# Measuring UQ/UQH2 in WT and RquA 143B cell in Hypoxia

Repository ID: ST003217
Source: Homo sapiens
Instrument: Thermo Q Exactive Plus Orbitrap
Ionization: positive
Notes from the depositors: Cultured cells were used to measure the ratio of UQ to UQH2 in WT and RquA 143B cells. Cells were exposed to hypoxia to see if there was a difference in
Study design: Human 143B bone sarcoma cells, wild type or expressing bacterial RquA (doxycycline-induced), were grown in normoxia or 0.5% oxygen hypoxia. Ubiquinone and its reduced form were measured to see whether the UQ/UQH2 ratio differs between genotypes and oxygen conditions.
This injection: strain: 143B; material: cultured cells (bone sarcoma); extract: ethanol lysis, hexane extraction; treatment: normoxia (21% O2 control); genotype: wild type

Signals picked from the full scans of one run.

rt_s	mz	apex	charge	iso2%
104	705.597	6.9e4	-	-
104	863.641	6.0e4	-	-
105	751.546	7.5e4	-	-
105	799.548	5.5e4	-	-
105	798.613	1.5e5	-	-
105	705.581	6.5e4	-	-
105	824.648	6.9e4	-	-
105	791.541	1.1e5	-	-
105	835.642	9.5e4	-	-
105	724.528	7.4e4	1	-
105	760.957	6.2e4	-	-
105	728.553	7.5e4	-	-
106	791.550	1.1e5	-	-
106	625.519	5.0e4	-	-
106	664.545	4.4e4	-	-
106	750.534	1.2e5	-	-
106	741.539	5.9e4	-	-
106	642.518	5.9e4	-	-
106	887.556	6.4e4	-	-
106	802.686	5.6e4	-	-
107	694.572	8.8e4	-	-
107	751.553	8.7e4	-	-
107	787.486	6.1e4	-	-
107	790.534	1.8e5	-	-
107	801.622	1.4e5	-	-
107	682.569	9.6e4	-	-
107	846.642	4.4e4	-	-
107	824.556	7.1e4	-	-
107	604.529	1.4e5	1	-
107	700.579	1.1e5	1	-
107	791.541	1.0e5	-	-
107	835.640	7.5e4	-	-
107	865.649	4.6e4	-	-
108	844.617	4.7e4	-	-
108	683.565	4.5e4	-	-
108	862.642	1.9e5	1	-
108	796.075	5.3e4	-	-
108	750.533	1.1e5	-	-
108	850.558	1.4e5	1	-
108	604.327	5.2e4	2	-
108	647.514	4.6e4	-	-
108	876.564	1.0e5	1	-
108	760.958	5.5e4	-	-
108	848.569	6.0e4	-	-
109	705.581	6.2e4	-	-
109	694.568	6.4e4	-	-
109	799.550	5.4e4	-	-
109	765.578	5.5e4	-	-
110	990.837	7.2e4	-	-
110	989.818	1.0e5	-	-
110	605.535	6.7e4	-	-
110	793.067	5.3e4	-	-
110	840.652	4.3e4	-	-
110	705.595	7.4e4	-	-
110	714.535	5.9e4	-	-
111	887.537	5.9e4	1	-
111	835.639	7.1e4	-	-
111	902.558	5.0e4	-	-
111	615.626	7.2e4	-	-
111	728.548	6.0e4	-	-
111	704.550	1.3e5	-	-
111	887.546	6.1e4	-	-
111	765.572	5.4e4	-	-
111	664.544	5.0e4	-	-
111	734.354	4.7e4	-	-
111	850.547	5.4e4	-	-
111	876.551	5.9e4	-	-
111	787.488	7.6e4	-	-
112	791.545	9.5e4	-	-
112	793.060	7.9e4	-	-
112	728.550	7.0e4	-	-
112	705.597	7.4e4	-	-
112	781.565	1.2e5	-	-
112	704.564	1.2e5	-	-
112	844.523	8.8e4	-	-
112	863.638	5.1e4	-	-
112	887.531	7.5e4	-	-
112	863.652	7.3e4	-	-
112	785.077	5.4e4	-	-
112	664.536	5.4e4	-	-
112	830.560	5.0e4	-	-
113	804.564	4.3e4	-	-
113	750.555	1.1e5	-	-
113	835.639	6.0e4	-	-
113	605.548	6.7e4	-	-
113	844.532	8.3e4	-	-
114	787.486	4.7e4	-	-
114	761.215	6.3e4	-	-
114	828.550	5.3e4	-	-
114	852.497	5.6e4	-	-
114	705.583	6.2e4	-	-
114	794.063	5.0e4	-	-
115	801.622	1.4e5	-	-
115	835.660	6.8e4	-	-
115	824.634	1.0e5	-	-
115	801.053	7.2e4	-	-
115	850.495	6.6e4	1	-
115	888.543	5.2e4	-	-
115	785.070	4.9e4	-	-
115	786.368	1.7e5	1	-
